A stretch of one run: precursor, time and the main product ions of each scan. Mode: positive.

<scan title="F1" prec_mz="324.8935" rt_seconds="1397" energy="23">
<mz>140.907 160.807 245.013</mz>
<int>100 93 95</int>
</scan>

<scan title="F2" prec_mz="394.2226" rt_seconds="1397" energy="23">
<mz>86.885 120.934 288.840 291.330</mz>
<int>100 100 95 84</int>
</scan>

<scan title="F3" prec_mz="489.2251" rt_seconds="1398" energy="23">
<mz>53.988 95.951 140.929 400.984 418.993 433.941 467.339 489.225</mz>
<int>6 6 6 10 7 6 6 100</int>
</scan>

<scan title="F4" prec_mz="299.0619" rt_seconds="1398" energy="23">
<mz>62.033 66.982 76.051 299.061</mz>
<int>68 52 64 100</int>
</scan>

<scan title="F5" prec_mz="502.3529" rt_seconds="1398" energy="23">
<mz>83.977 91.053 164.990 202.089 299.063 321.023 415.038 444.260</mz>
<int>34 32 40 70 60 35 100 34</int>
</scan>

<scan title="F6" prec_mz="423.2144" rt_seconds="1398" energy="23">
<mz>51.912 71.909 261.160 339.091 355.850 423.214</mz>
<int>8 7 9 9 7 100</int>
</scan>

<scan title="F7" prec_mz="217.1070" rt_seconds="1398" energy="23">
<mz>59.031 155.070 161.873 217.106</mz>
<int>16 29 17 100</int>
</scan>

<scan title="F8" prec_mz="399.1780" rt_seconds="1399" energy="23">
<mz>54.823 56.399 56.526 70.382 80.820 92.237 101.443 121.513 142.854 214.878 257.534 263.584 283.541 337.423 392.509 399.178</mz>
<int>2 2 2 2 2 2 2 2 2 2 2 2 2 2 2 100</int>
</scan>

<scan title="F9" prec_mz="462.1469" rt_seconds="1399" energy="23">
<mz>59.935 63.955 186.063 197.929 305.705 430.093</mz>
<int>86 93 95 89 89 100</int>
</scan>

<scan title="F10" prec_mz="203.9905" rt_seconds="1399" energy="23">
<mz>139.970 146.985 203.991</mz>
<int>16 13 100</int>
</scan>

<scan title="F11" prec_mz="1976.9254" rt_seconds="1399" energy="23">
<mz>163.511 174.210 266.266 280.674 320.360 349.257 463.587 596.850 647.949 1311.443 1401.621</mz>
<int>87 83 82 84 95 94 86 100 90 93 84</int>
</scan>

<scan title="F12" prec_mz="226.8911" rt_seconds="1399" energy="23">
<mz>59.422 99.670 103.391 120.688 126.351</mz>
<int>100 86 90 85 95</int>
</scan>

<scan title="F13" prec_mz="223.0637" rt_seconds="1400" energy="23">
<mz>76.910 223.063</mz>
<int>13 100</int>
</scan>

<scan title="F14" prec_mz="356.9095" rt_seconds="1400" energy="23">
<mz>77.106 81.952 91.057 287.006</mz>
<int>56 61 64 100</int>
</scan>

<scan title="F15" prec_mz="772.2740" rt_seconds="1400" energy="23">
<mz>80.948 83.047 89.989 107.967 112.997 146.103 153.887 163.002 185.090 221.084 239.095 255.271 262.239 295.104 299.109 369.124 529.436</mz>
<int>81 69 64 85 70 64 77 59 69 65 98 81 78 84 74 100 78</int>
</scan>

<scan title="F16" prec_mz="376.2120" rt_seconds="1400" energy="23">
<mz>59.061 179.956 182.807 184.199 202.065 362.377 376.212</mz>
<int>52 48 52 59 100 61 78</int>
</scan>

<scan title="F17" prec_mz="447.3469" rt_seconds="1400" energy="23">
<mz>111.110 159.967 249.010 268.205 314.274 431.083</mz>
<int>83 91 76 94 90 100</int>
</scan>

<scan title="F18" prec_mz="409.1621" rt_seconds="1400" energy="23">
<mz>170.849 238.211 258.078 298.316 409.162</mz>
<int>26 24 29 26 100</int>
</scan>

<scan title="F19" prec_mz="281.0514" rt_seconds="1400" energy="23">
<mz>53.619 59.467 60.618 78.156 102.456 114.315 141.794 148.687 177.700 210.162 281.052</mz>
<int>58 48 45 49 46 43 46 56 48 45 100</int>
</scan>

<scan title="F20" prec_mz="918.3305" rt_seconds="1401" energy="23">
<mz>182.822 186.893 256.248 256.934 392.233 398.051 446.672 686.666</mz>
<int>75 88 80 82 79 75 100 79</int>
</scan>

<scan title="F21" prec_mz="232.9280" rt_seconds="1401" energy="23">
<mz>79.033 87.067 214.918</mz>
<int>82 86 100</int>
</scan>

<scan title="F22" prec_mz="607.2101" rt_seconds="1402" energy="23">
<mz>66.355 156.736 267.842 272.052 308.496 321.565 334.626 394.868 458.566</mz>
<int>81 100 94 87 97 92 95 97 90</int>
</scan>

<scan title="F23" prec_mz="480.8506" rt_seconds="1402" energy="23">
<mz>277.991 282.905 339.245 440.981</mz>
<int>74 73 69 100</int>
</scan>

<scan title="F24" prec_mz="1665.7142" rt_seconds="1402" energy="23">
<mz>157.637 220.965 249.455 735.535</mz>
<int>100 96 89 98</int>
</scan>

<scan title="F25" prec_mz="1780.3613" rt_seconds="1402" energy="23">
<mz>185.683 197.508 317.979 600.149 854.865 1033.564 1676.854</mz>
<int>81 84 94 100 77 82 85</int>
</scan>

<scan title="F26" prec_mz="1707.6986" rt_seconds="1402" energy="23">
<mz>184.199 203.302 258.459 323.118 892.165 1279.314</mz>
<int>87 95 74 91 100 88</int>
</scan>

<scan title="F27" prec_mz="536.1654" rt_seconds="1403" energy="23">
<mz>72.039 150.874 157.184 163.933 221.260 281.051 299.062 415.037 503.107 518.781</mz>
<int>21 24 22 23 19 50 100 48 37 25</int>
</scan>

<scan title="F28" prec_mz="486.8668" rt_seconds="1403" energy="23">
<mz>132.952 175.142 302.713 356.181 359.018</mz>
<int>88 93 95 98 100</int>
</scan>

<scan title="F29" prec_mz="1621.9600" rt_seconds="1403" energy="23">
<mz>158.418 210.997 240.282 282.400 288.300 557.070 609.562 1194.748 1332.689 1621.973</mz>
<int>20 23 19 21 28 23 23 21 23 100</int>
</scan>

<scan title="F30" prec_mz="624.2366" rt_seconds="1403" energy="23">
<mz>88.978 137.148 154.055 154.179 159.063 240.177 295.104 433.171 441.969 456.926</mz>
<int>100 56 53 58 53 57 87 55 58 64</int>
</scan>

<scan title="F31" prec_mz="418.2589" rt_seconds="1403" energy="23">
<mz>60.081 80.032 90.977 179.016 264.132 363.033 396.990</mz>
<int>71 69 100 67 82 79 77</int>
</scan>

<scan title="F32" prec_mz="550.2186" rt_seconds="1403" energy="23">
<mz>60.903 65.289 78.616 79.664 79.771 85.445 93.090 96.536 110.354 429.986</mz>
<int>78 81 83 84 76 79 91 83 100 97</int>
</scan>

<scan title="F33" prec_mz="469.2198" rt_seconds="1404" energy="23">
<mz>54.971 56.081 65.082 91.961 112.109 112.906 121.849 174.918 390.133 433.142 439.878 469.219</mz>
<int>24 20 19 20 20 21 25 21 23 22 21 100</int>
</scan>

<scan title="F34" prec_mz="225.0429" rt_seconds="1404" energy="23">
<mz>57.039 146.937 225.043</mz>
<int>22 20 100</int>
</scan>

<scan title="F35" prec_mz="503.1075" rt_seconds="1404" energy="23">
<mz>76.007 120.927 140.991 149.045 183.205 220.202 281.051 299.062 359.026 374.028 415.036</mz>
<int>15 17 19 28 15 14 27 100 18 19 60</int>
</scan>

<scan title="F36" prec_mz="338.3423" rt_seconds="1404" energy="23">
<mz>160.857 235.919 304.830 338.342</mz>
<int>40 38 40 100</int>
</scan>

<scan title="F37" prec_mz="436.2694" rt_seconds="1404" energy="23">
<mz>50.980 52.027 120.040 243.130 326.331</mz>
<int>91 86 94 100 90</int>
</scan>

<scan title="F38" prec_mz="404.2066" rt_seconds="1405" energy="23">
<mz>57.510 73.352 127.834 136.734 181.663 191.568 221.363 354.942</mz>
<int>88 95 79 76 83 81 74 100</int>
</scan>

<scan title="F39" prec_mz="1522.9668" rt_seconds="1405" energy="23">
<mz>202.090 245.611 361.168 607.468 641.338 643.716 1522.984</mz>
<int>100 83 61 79 62 69 97</int>
</scan>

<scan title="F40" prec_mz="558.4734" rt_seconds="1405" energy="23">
<mz>169.005 205.975 259.312 366.260</mz>
<int>83 82 100 96</int>
</scan>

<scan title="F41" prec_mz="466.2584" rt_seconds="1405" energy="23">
<mz>71.905 202.066 211.967 282.215 355.118</mz>
<int>53 100 66 58 66</int>
</scan>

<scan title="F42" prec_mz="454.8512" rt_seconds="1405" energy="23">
<mz>77.915 130.144 260.224 432.154</mz>
<int>84 93 85 100</int>
</scan>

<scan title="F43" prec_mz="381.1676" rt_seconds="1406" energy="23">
<mz>85.963 172.864 187.903 297.996 299.837 308.310 374.663 381.167</mz>
<int>6 7 6 6 6 6 6 100</int>
</scan>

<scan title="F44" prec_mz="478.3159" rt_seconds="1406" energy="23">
<mz>57.083 228.247 302.732 336.105</mz>
<int>86 86 100 90</int>
</scan>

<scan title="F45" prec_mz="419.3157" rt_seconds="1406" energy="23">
<mz>59.906 62.068 144.067 262.863 333.944 350.894</mz>
<int>64 85 72 71 83 100</int>
</scan>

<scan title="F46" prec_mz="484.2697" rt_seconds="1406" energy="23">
<mz>57.907 226.075 342.964 352.388 434.883 484.273</mz>
<int>46 43 37 42 43 100</int>
</scan>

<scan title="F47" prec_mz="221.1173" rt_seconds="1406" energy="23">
<mz>84.087 90.977 166.810 221.117</mz>
<int>6 39 6 100</int>
</scan>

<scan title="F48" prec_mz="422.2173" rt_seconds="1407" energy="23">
<mz>51.729 58.153 76.651 101.280 115.814 169.947 303.100</mz>
<int>91 93 100 91 99 92 96</int>
</scan>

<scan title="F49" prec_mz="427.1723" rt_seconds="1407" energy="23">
<mz>67.091 104.969 232.043 315.354 336.380 367.196 377.917 427.174</mz>
<int>13 14 12 15 13 13 17 100</int>
</scan>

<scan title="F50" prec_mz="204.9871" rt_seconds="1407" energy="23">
<mz>72.084 88.978 199.857 203.086 204.987</mz>
<int>9 17 9 41 100</int>
</scan>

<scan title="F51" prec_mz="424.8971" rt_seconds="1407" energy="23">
<mz>61.076 82.899 129.171 165.970 264.259 356.271 356.850</mz>
<int>89 88 82 81 100 89 90</int>
</scan>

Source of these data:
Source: Homo sapiens
MS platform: Thermo Orbitrap Exploris 240
Preparation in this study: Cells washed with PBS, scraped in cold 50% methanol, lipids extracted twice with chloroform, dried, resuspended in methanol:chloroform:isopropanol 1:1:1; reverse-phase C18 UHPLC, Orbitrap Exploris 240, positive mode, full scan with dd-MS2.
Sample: strain: HFF-hTERT fibroblasts; material: cultured fibroblast cells; time: 72 hours post infection; treatment: mock infection; infection status: Uninfected
Data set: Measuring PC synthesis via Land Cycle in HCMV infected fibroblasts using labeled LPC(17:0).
